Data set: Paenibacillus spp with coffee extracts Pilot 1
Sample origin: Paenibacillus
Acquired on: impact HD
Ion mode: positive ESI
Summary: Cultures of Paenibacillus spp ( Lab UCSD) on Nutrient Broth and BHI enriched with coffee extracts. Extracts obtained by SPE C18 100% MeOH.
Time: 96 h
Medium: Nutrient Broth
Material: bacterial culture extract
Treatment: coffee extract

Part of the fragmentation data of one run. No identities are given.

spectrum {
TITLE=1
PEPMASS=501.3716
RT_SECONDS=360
#mass/charge	relative abundance
104.9555	12
120.9923	3
123.0841	6
128.9251	2
172.9549	3
184.8650	5
186.9701	22
268.9819	4
364.3104	6
430.3646	12
431.3637	3
442.2293	3
498.2751	3
501.3726	100
}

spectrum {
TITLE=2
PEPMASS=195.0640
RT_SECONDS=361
#mass/charge	relative abundance
83.0203	8
110.0361	30
123.0092	17
138.0354	100
154.0450	4
195.0640	27
}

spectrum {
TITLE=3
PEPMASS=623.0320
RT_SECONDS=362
#mass/charge	relative abundance
331.9421	12
351.9505	8
353.9436	6
393.9620	20
413.9697	14
415.9641	12
455.9813	21
457.9762	6
475.9892	19
477.9849	35
540.0035	100
541.0071	7
558.0131	31
623.0319	85
}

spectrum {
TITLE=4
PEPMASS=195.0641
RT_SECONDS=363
#mass/charge	relative abundance
83.0196	9
110.0358	21
123.0097	16
138.0352	100
195.0644	20
}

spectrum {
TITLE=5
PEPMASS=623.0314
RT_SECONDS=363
#mass/charge	relative abundance
289.9286	9
331.9410	12
351.9494	6
393.9613	24
413.9692	15
415.9650	12
455.9824	20
457.9786	6
475.9881	20
477.9832	36
540.0033	100
541.0055	9
558.0151	36
623.0312	81
}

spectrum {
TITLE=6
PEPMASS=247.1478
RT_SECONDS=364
#mass/charge	relative abundance
107.0254	12
120.0463	9
124.0541	100
148.0555	17
154.0449	16
165.0903	5
172.0856	5
189.0836	6
}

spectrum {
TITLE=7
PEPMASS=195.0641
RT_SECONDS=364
#mass/charge	relative abundance
83.0205	8
109.0048	5
110.0361	31
123.0098	18
138.0353	100
139.0381	6
195.0639	24
}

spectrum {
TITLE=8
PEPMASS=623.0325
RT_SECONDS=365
#mass/charge	relative abundance
289.9282	9
331.9410	13
351.9501	10
393.9624	28
413.9703	17
415.9641	12
455.9822	19
457.9777	7
475.9893	25
477.9848	40
540.0041	100
541.0047	9
558.0135	37
623.0309	80
}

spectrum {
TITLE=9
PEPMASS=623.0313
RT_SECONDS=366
#mass/charge	relative abundance
289.9290	7
331.9412	14
351.9488	12
393.9629	22
413.9675	19
415.9659	17
455.9805	20
457.9778	9
475.9875	26
477.9847	40
540.0040	100
541.0054	11
558.0135	34
623.0322	91
}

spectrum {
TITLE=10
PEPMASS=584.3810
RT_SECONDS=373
#mass/charge	relative abundance
104.9571	3
184.8635	3
186.9722	4
195.0650	1
214.9473	3
228.9621	5
268.9839	2
301.1973	2
302.2076	2
519.2594	8
520.2604	3
540.3493	4
541.3580	1
584.3801	100
}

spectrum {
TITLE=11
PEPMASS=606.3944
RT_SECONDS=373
#mass/charge	relative abundance
128.9234	4
176.0427	4
186.9702	6
195.0659	3
214.9473	10
228.9612	12
301.1946	4
383.2008	4
562.3654	11
562.8730	7
563.3679	4
603.4371	7
604.4539	5
606.3943	100
}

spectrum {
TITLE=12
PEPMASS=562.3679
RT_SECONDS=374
#mass/charge	relative abundance
123.0836	2
184.8645	3
268.9773	2
310.2994	3
486.4323	2
518.3403	5
518.8393	2
519.2504	2
559.1251	5
559.4151	3
559.5124	21
560.4194	3
560.5179	8
562.3650	100
}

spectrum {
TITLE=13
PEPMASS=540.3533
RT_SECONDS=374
#mass/charge	relative abundance
104.9562	2
128.9218	2
133.0553	1
184.8653	5
186.9731	3
195.0638	1
214.9462	3
228.9631	12
282.2638	3
284.2792	2
311.2816	1
497.2746	4
498.2812	2
540.3522	100
}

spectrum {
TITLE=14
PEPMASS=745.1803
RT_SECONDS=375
#mass/charge	relative abundance
117.0565	4
175.1059	4
186.9695	2
214.9454	3
228.9617	5
301.2017	4
302.1954	2
406.8500	2
467.3020	3
519.2561	4
661.4399	3
670.4529	3
725.5036	4
745.1793	100
}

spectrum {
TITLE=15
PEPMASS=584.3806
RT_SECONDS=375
#mass/charge	relative abundance
104.9568	5
128.9221	3
184.8638	2
186.9705	8
214.9459	8
228.9639	7
268.9830	5
301.2018	3
519.2570	15
520.2617	4
540.3535	12
540.8559	8
541.3468	3
584.3804	100
}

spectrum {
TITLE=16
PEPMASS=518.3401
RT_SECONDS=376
#mass/charge	relative abundance
104.9564	9
123.0830	13
186.9695	9
187.9762	3
188.9449	4
228.9642	5
380.3414	5
444.3772	7
445.3881	4
446.3943	11
515.3856	3
516.3378	8
516.8369	4
518.3389	100
}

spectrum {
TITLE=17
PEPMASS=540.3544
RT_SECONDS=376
#mass/charge	relative abundance
104.9560	2
184.8644	3
186.9689	4
195.0630	2
214.9505	2
228.9629	18
254.9654	2
256.2480	4
282.2642	4
496.3273	4
496.8320	4
497.2724	7
537.4708	2
540.3539	100
}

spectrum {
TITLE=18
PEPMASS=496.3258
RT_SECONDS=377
#mass/charge	relative abundance
82.9051	3
104.9562	9
172.9543	5
184.8644	5
186.9704	22
268.9818	7
441.2122	3
496.3257	100
}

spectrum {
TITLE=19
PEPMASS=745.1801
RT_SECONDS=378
#mass/charge	relative abundance
157.0732	2
186.9726	2
228.9650	6
244.9353	3
352.9619	2
438.7788	2
467.8185	2
612.4113	2
621.4066	2
674.6742	2
725.2346	2
725.4887	2
737.5067	2
745.1791	100
}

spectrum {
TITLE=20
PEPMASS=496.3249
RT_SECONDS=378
#mass/charge	relative abundance
104.9567	23
172.9552	5
184.8653	12
186.9685	29
249.0005	5
254.9677	12
262.9641	5
268.9801	10
441.2087	8
496.3257	100
}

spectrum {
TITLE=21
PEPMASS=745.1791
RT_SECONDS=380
#mass/charge	relative abundance
117.0572	1
172.9562	1
214.9445	2
228.9634	2
242.8282	2
381.2923	2
382.2901	3
383.2967	1
389.2398	2
438.2840	2
725.4950	2
725.7429	3
726.1683	2
745.1797	100
}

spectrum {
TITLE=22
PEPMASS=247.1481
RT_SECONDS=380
#mass/charge	relative abundance
80.9089	7
104.9585	5
107.0265	6
120.0460	9
124.0539	100
125.0565	9
148.0567	24
149.0545	4
165.0849	12
184.8635	6
}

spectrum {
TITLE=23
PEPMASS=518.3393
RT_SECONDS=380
#mass/charge	relative abundance
104.9558	18
123.0840	47
162.8766	7
184.8638	17
186.9703	60
187.9764	7
214.9499	8
228.9632	22
268.9824	17
380.3401	9
381.2857	26
444.3742	20
446.3915	19
518.3397	100
}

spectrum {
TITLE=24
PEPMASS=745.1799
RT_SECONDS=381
#mass/charge	relative abundance
186.1005	1
188.9432	2
244.9338	2
380.2364	2
381.2876	2
385.2268	3
434.9641	2
438.2733	2
447.2862	3
525.3454	2
554.3716	2
725.2332	3
725.4931	1
745.1791	100
}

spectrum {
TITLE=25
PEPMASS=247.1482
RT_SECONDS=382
#mass/charge	relative abundance
107.0256	14
120.0495	9
124.0539	100
148.0572	29
154.0479	8
165.0872	14
184.8645	9
189.0879	5
}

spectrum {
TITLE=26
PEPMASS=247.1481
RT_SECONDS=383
#mass/charge	relative abundance
80.9075	5
107.0261	10
120.0496	5
124.0542	100
125.0557	10
148.0582	23
149.0555	8
165.0863	7
184.8610	5
}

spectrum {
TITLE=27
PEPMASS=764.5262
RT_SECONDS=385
#mass/charge	relative abundance
214.9469	5
228.9637	14
744.8486	41
745.1788	39
745.5145	27
745.8457	18
746.1752	9
750.7432	5
761.5081	11
761.7552	26
762.0136	28
762.2538	11
762.5103	11
764.5269	100
}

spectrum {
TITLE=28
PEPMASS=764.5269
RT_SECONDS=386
#mass/charge	relative abundance
228.9640	4
519.2563	8
520.2623	5
685.4352	6
744.8474	34
745.1779	44
745.5144	24
745.8448	12
761.5151	18
761.7620	33
762.0131	19
762.2629	17
762.5112	10
764.5261	100
}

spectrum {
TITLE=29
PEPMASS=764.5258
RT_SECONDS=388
#mass/charge	relative abundance
228.9637	5
519.2588	7
685.4402	6
744.8442	40
745.1768	39
745.5150	18
745.8554	7
746.1752	6
761.5079	12
761.7579	31
762.0081	33
762.2576	21
762.5084	9
764.5270	100
}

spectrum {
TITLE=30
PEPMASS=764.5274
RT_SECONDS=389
#mass/charge	relative abundance
685.4470	6
725.2449	6
744.8436	40
745.1780	43
745.5135	28
745.8522	12
746.1777	6
761.5066	16
761.7595	24
762.0085	32
762.2609	12
762.5090	6
762.7631	5
764.5280	100
}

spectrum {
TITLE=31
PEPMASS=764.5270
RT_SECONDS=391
#mass/charge	relative abundance
685.4387	7
686.4387	4
744.8431	38
745.1810	45
745.5145	32
745.8491	13
746.1805	5
761.5110	12
761.7584	28
762.0084	24
762.2599	13
762.5109	11
762.7556	5
764.5269	100
}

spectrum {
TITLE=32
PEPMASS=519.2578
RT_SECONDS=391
#mass/charge	relative abundance
104.9578	3
123.0838	12
128.9218	6
184.8629	7
186.9708	3
214.9450	3
228.9617	2
378.3331	2
444.3777	3
445.3789	4
446.3932	4
517.3646	2
517.4615	4
519.2574	100
}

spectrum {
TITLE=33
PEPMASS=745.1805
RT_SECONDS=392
#mass/charge	relative abundance
117.0577	1
157.0744	1
228.9625	2
438.2827	1
447.2895	1
525.3409	1
554.3655	1
584.3925	1
725.2382	1
725.4907	2
725.7391	2
725.8318	1
741.9781	1
745.1791	100
}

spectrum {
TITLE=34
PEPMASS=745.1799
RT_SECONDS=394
#mass/charge	relative abundance
175.1076	1
389.2428	1
409.2621	1
438.2820	1
467.3084	1
496.3226	1
505.3276	2
621.4204	1
679.4578	1
708.9681	1
725.4880	2
737.5061	1
743.5038	1
745.1794	100
}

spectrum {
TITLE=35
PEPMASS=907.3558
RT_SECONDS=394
#mass/charge	relative abundance
515.1968	1
907.3555	100
}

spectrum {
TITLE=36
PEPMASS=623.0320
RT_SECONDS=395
#mass/charge	relative abundance
331.9412	12
393.9619	24
413.9691	13
415.9633	13
455.9810	17
475.9881	23
477.9836	39
540.0023	100
541.0027	9
558.0144	33
620.4099	66
620.9121	51
621.4117	22
623.0320	87
}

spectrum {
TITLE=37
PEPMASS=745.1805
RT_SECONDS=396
#mass/charge	relative abundance
117.0594	1
233.1509	1
313.1848	1
389.2401	1
409.2611	2
438.2854	1
467.3029	1
496.3265	1
563.3791	1
725.2354	1
725.4942	1
737.5036	1
743.4890	1
745.1799	100
}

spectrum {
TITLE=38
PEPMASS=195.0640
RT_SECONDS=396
#mass/charge	relative abundance
83.0208	7
109.0048	5
110.0360	19
123.0094	11
138.0351	100
139.0388	6
195.0635	26
}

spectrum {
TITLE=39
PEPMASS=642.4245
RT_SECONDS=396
#mass/charge	relative abundance
184.8595	1
186.9718	1
228.9649	1
329.2329	2
519.2637	1
576.3702	1
576.8846	1
598.3906	3
598.9057	2
599.4037	1
639.4275	1
642.4238	100
}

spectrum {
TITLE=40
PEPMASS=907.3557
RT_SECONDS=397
#mass/charge	relative abundance
515.1959	1
907.3557	100
}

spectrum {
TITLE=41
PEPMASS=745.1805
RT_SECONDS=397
#mass/charge	relative abundance
117.0570	1
157.0739	1
389.2468	1
409.2538	1
438.2797	2
447.2843	1
467.2995	1
525.3491	1
583.3874	1
664.4393	1
724.9867	1
725.2310	1
725.4892	1
745.1800	100
}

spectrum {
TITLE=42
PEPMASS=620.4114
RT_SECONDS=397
#mass/charge	relative abundance
353.9467	2
393.9608	4
413.9662	2
415.9636	5
455.9834	4
457.9847	1
475.9907	7
477.9843	13
540.0042	30
541.0046	4
558.0138	9
576.3817	4
576.8870	2
620.4105	100
}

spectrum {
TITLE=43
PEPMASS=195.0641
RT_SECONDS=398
#mass/charge	relative abundance
83.0202	7
110.0358	21
123.0098	10
138.0351	100
195.0633	32
}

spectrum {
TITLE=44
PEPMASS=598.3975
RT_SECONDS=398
#mass/charge	relative abundance
133.0542	1
144.0471	1
184.8660	1
186.9726	1
228.9606	1
268.9781	1
519.2585	12
520.2585	3
554.3687	2
554.8705	1
596.6280	1
598.3964	100
}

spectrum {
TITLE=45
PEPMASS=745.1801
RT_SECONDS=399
#mass/charge	relative abundance
117.0555	1
380.2331	1
389.2440	1
409.2557	1
438.2761	1
447.2858	1
525.3453	1
554.3642	1
583.3877	1
724.9869	1
725.2352	1
725.4836	1
743.4910	1
745.1786	100
}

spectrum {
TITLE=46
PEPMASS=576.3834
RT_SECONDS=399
#mass/charge	relative abundance
104.9576	1
144.0489	1
184.8655	2
195.0612	1
228.9630	1
329.2317	3
413.2539	1
414.2539	1
519.2600	1
532.3551	2
532.8455	1
573.4954	1
574.3817	1
576.3815	100
}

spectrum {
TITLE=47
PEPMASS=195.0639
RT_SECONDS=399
#mass/charge	relative abundance
83.0210	8
110.0363	21
123.0111	10
138.0354	100
139.0380	5
195.0636	30
}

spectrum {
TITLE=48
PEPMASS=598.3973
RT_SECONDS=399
#mass/charge	relative abundance
184.8650	4
186.9691	4
214.9472	2
226.8530	2
228.9636	5
266.8740	2
308.8750	1
519.2565	23
520.2579	4
532.3495	1
554.3690	11
554.8648	5
555.3677	2
598.3962	100
}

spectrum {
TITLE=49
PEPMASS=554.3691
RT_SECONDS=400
#mass/charge	relative abundance
89.0212	1
177.0854	1
184.8655	3
186.9728	1
195.0625	1
228.9645	2
244.1105	1
266.8741	1
329.2273	1
486.4256	1
510.3433	1
551.6281	1
552.6328	1
554.3688	100
}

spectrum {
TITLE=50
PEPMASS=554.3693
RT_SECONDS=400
#mass/charge	relative abundance
104.9570	1
133.0560	1
172.9545	1
184.8636	3
228.9622	2
229.1328	1
242.8296	1
266.8735	1
413.2598	1
510.3419	1
510.8431	2
551.3505	1
551.6298	2
554.3682	100
}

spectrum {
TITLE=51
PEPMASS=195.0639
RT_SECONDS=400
#mass/charge	relative abundance
83.0207	6
109.0058	5
110.0363	26
123.0094	10
138.0353	100
195.0640	30
}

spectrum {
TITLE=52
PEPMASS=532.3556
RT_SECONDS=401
#mass/charge	relative abundance
104.9551	1
123.0833	1
184.8623	2
186.9712	1
228.9612	2
361.1881	1
392.3408	1
458.3968	3
459.3987	1
460.4109	1
461.4121	1
495.2961	4
496.2838	1
532.3555	100
}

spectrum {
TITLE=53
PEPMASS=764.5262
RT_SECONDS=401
#mass/charge	relative abundance
685.4375	3
744.8455	26
745.1787	27
745.5151	16
745.8462	9
746.1826	4
751.0118	2
761.5074	10
761.7618	17
762.0114	14
762.2656	10
762.5084	6
762.7559	3
764.5262	100
}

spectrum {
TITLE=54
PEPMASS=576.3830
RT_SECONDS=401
#mass/charge	relative abundance
184.8658	4
186.9714	3
266.8729	1
413.2596	8
495.2976	4
496.2976	1
510.8512	1
519.2573	1
532.3559	4
532.8599	4
533.3621	1
573.5302	2
574.3902	1
576.3838	100
}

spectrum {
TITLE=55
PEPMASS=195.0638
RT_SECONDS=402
#mass/charge	relative abundance
83.0200	11
109.0046	4
110.0356	26
123.0100	16
138.0353	100
139.0363	5
195.0635	29
}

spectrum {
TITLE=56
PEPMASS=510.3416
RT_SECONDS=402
#mass/charge	relative abundance
104.9565	3
177.0883	1
184.8633	10
186.9709	6
226.8546	2
254.9650	1
256.2459	2
266.8763	2
268.9801	2
283.2487	4
346.7736	2
510.3422	100
}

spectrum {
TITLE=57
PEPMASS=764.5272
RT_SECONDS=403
#mass/charge	relative abundance
685.4395	3
744.8453	28
745.1788	28
745.5178	14
745.8503	9
746.1826	4
750.7580	3
761.5089	9
761.7607	15
762.0092	16
762.2601	14
762.5076	5
762.7568	3
764.5264	100
}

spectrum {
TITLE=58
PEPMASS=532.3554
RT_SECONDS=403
#mass/charge	relative abundance
104.9551	2
123.0845	4
184.8646	6
186.9712	2
214.9422	1
228.9654	3
266.8758	3
346.7798	2
392.3524	1
458.3935	9
488.3284	2
495.2960	18
496.3052	3
532.3553	100
}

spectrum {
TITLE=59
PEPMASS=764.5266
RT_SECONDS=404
#mass/charge	relative abundance
685.4409	4
744.8442	25
745.1797	29
745.5145	17
745.8506	9
750.7513	3
751.0057	3
761.5086	9
761.7613	15
762.0113	14
762.2618	10
762.5116	5
762.7662	3
764.5273	100
}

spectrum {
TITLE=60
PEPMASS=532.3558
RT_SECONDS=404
#mass/charge	relative abundance
104.9554	3
123.0849	3
184.8636	6
228.9650	3
266.8734	2
346.7743	3
392.3455	4
419.2260	2
458.3933	6
459.3905	3
460.4095	3
495.2976	17
496.2958	3
532.3549	100
}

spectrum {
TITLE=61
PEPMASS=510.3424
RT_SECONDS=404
#mass/charge	relative abundance
104.9555	7
172.9536	3
184.8625	18
185.8656	3
186.9709	7
228.9625	3
256.2448	2
266.8725	4
268.9816	3
283.2532	4
346.7833	3
507.3151	3
508.2610	3
510.3410	100
}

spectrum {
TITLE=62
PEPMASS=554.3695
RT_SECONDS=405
#mass/charge	relative abundance
104.9559	3
184.8651	13
228.9614	6
229.1348	3
254.9611	2
266.8746	3
413.2574	3
510.3374	5
510.8419	5
511.3479	2
551.3705	2
551.6256	8
554.3701	100
}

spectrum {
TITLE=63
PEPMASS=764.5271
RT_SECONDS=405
#mass/charge	relative abundance
685.4470	3
744.8466	21
745.1788	29
745.5126	16
745.8474	8
746.1815	3
750.9999	3
751.2554	2
761.5074	10
761.7589	14
762.0101	12
762.2592	9
762.5067	4
764.5262	100
}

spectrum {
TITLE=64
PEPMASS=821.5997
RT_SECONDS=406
#mass/charge	relative abundance
744.8461	3
745.1777	4
745.5102	3
763.8646	3
764.1935	12
764.5246	14
764.8610	9
765.1972	6
776.0197	2
776.2709	2
787.2758	2
787.5305	2
787.7776	2
821.6005	100
}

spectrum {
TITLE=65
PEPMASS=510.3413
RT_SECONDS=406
#mass/charge	relative abundance
104.9581	13
162.8818	4
176.9893	5
184.8637	13
186.9711	11
266.8738	6
283.2488	5
284.7985	4
507.3208	4
507.3642	4
510.3393	100
}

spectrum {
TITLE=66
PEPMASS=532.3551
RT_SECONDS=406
#mass/charge	relative abundance
104.9558	17
123.0831	21
184.8637	52
186.9716	22
228.9614	15
242.8287	10
346.7776	7
392.3355	13
458.3948	26
459.4051	7
495.2938	47
496.3169	8
529.4118	7
532.3554	100
}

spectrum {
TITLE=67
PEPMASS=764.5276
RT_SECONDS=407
#mass/charge	relative abundance
725.2388	2
744.8424	20
745.1796	21
745.5140	14
745.8516	8
746.1848	2
751.0023	4
761.5097	8
761.7617	11
762.0078	9
762.2592	7
762.5109	5
762.7579	3
764.5267	100
}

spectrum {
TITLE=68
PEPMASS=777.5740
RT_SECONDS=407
#mass/charge	relative abundance
739.5001	3
739.7623	3
753.5084	3
753.7698	2
754.5093	5
761.7579	3
762.0151	2
762.2640	3
773.8594	3
774.1912	5
775.2772	3
775.5197	3
776.0214	12
777.5725	100
}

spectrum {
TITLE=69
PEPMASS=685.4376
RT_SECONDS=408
#mass/charge	relative abundance
104.9558	1
184.8635	4
211.1214	1
228.9612	1
266.8743	2
346.7791	2
421.1261	1
519.2595	10
520.2595	2
681.8013	2
681.9565	2
682.1320	1
683.4456	1
685.4368	100
}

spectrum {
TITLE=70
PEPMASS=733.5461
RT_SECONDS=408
#mass/charge	relative abundance
184.8643	2
228.9607	1
424.7723	1
519.2587	1
525.3401	1
554.3675	1
680.8075	1
681.5005	1
699.4807	1
713.9745	1
714.2254	1
729.9945	1
730.4977	1
733.5461	100
}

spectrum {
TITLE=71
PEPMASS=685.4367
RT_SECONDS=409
#mass/charge	relative abundance
133.0575	1
172.9581	1
184.8647	2
186.9679	2
228.9633	2
266.8736	1
421.1271	1
519.2549	7
520.2650	3
681.4716	1
681.8042	3
682.1339	2
683.4633	2
685.4377	100
}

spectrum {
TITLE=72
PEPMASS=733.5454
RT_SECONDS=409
#mass/charge	relative abundance
184.8643	3
186.9677	1
188.9426	1
228.9603	2
429.2690	1
453.9574	1
496.3291	1
505.3292	1
583.4125	1
714.2197	1
730.1743	1
730.4852	2
730.8364	1
733.5461	100
}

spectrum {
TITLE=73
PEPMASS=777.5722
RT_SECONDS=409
#mass/charge	relative abundance
738.7575	4
739.0157	4
739.7496	4
740.2449	5
753.2656	4
753.5173	5
754.5124	4
761.7666	5
762.0137	5
773.8570	5
774.1932	4
775.2839	5
776.0223	14
777.5718	100
}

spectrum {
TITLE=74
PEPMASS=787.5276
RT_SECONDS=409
#mass/charge	relative abundance
744.8497	26
745.1772	46
745.5162	42
745.8430	17
751.0086	20
764.1944	80
764.5262	100
764.8617	59
765.1946	25
767.7782	16
783.8758	70
784.2101	69
784.5445	28
787.5289	52
}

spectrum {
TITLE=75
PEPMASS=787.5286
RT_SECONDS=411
#mass/charge	relative abundance
744.8451	45
745.1776	51
745.5119	32
751.0036	17
764.1925	94
764.5256	100
764.8611	74
765.1947	30
765.5294	19
783.5363	16
783.8738	91
784.2077	70
784.5413	44
787.5279	52
}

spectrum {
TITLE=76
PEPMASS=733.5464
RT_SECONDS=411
#mass/charge	relative abundance
117.0562	2
184.8624	3
194.9795	2
228.9623	2
409.2617	1
467.3037	2
681.1400	2
711.1489	2
714.4723	2
729.9804	1
730.1658	2
730.5042	4
730.8362	2
733.5464	100
}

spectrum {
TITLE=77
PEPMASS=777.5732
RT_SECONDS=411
#mass/charge	relative abundance
184.8632	7
738.7557	10
739.0062	10
739.4974	8
753.2730	9
753.5146	11
753.7612	7
754.5165	8
764.5200	9
773.8580	11
774.1934	10
775.5330	9
776.0242	29
777.5722	100
}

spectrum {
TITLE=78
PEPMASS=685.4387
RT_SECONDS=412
#mass/charge	relative abundance
176.0435	2
184.8623	4
186.9691	2
228.9604	3
266.8822	1
324.8349	1
519.2579	9
520.2634	4
601.4645	2
681.7948	2
682.1279	2
683.4702	2
685.4376	100
}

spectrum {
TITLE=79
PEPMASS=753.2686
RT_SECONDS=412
#mass/charge	relative abundance
685.4373	9
714.2227	9
714.7355	7
738.5049	6
738.7561	12
739.0084	12
739.7567	9
750.5028	44
750.7549	83
751.0052	78
751.2526	48
751.5068	36
751.7558	14
753.2681	100
}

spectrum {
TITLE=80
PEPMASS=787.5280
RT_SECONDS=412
#mass/charge	relative abundance
744.8434	30
745.1798	39
745.5125	31
751.0070	14
764.1945	67
764.5258	100
764.8589	49
765.1978	29
783.5366	16
783.8741	82
784.2107	68
784.5420	38
784.8814	16
787.5309	66
}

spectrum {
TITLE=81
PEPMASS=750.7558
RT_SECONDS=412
#mass/charge	relative abundance
435.2780	7
519.2571	8
685.4285	10
714.2278	8
714.4874	8
714.7275	7
738.5013	8
738.7552	9
739.0134	10
739.2704	8
739.7456	9
748.7117	8
749.1709	7
750.7552	100
}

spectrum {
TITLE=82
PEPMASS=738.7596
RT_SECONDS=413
#mass/charge	relative abundance
313.1866	11
409.2610	13
438.2793	15
447.2873	9
467.3031	11
496.3246	13
554.3710	10
680.7955	13
681.1382	9
735.5589	12
736.2495	12
736.4952	18
736.7455	10
738.7561	100
}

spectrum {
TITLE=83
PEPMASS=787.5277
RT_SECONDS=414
#mass/charge	relative abundance
744.8416	30
745.1797	30
745.5117	17
750.7522	14
764.1913	77
764.5264	100
764.8604	58
765.1969	29
783.5424	22
783.8740	85
784.2074	68
784.5410	38
784.8824	14
787.5290	44
}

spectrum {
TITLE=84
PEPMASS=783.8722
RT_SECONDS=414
#mass/charge	relative abundance
738.7573	11
738.9978	11
739.7402	11
753.5194	11
764.1909	60
764.5256	72
764.8607	34
765.1958	15
765.5249	11
767.7748	17
768.0311	11
782.0359	13
782.2900	13
783.8743	100
}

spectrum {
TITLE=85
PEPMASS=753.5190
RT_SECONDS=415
#mass/charge	relative abundance
519.2581	6
714.4805	7
738.5095	6
738.7551	10
739.0048	8
739.2649	10
739.7437	7
750.5059	49
750.7536	59
751.0029	61
751.2542	55
751.5065	32
751.7515	12
753.5197	100
}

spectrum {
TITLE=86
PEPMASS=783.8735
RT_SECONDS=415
#mass/charge	relative abundance
739.4961	12
740.0019	10
740.2504	12
753.5165	12
763.5241	10
764.1922	68
764.5278	68
764.8623	43
765.1929	18
765.5249	12
767.7798	12
782.0347	10
782.2880	16
783.8745	100
}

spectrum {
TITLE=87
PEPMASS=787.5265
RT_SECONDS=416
#mass/charge	relative abundance
744.8452	19
745.1769	23
753.2734	14
764.1915	71
764.5255	88
764.8610	57
765.1929	21
765.5267	14
783.5417	22
783.8743	100
784.2091	78
784.5438	42
784.8783	17
787.5302	50
}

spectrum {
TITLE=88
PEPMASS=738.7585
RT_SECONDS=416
#mass/charge	relative abundance
186.0993	10
254.9690	7
389.2415	8
409.2527	12
447.2852	9
467.3039	8
519.2546	7
680.8020	19
681.4621	8
718.2301	7
735.0847	10
735.9949	7
736.4931	11
738.7567	100
}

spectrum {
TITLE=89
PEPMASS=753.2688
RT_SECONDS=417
#mass/charge	relative abundance
685.4347	8
714.2310	9
738.5104	9
738.7625	13
739.2606	7
739.4973	8
739.7460	9
750.5027	41
750.7558	64
751.0038	54
751.2557	42
751.5058	19
751.7567	12
753.2699	100
}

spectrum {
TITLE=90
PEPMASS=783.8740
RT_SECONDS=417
#mass/charge	relative abundance
739.5049	13
739.7513	14
740.2486	11
750.7568	11
764.1926	58
764.5272	65
764.8608	41
765.1985	23
765.5277	14
767.7806	13
768.0306	15
768.2805	11
782.2935	14
783.8765	100
}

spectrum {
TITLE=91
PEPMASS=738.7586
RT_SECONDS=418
#mass/charge	relative abundance
184.8626	6
186.0984	6
438.2821	6
467.3034	7
680.7945	7
681.4694	10
696.2093	6
703.2192	7
735.5035	9
735.9956	9
736.1034	7
736.2438	6
736.4943	13
738.7573	100
}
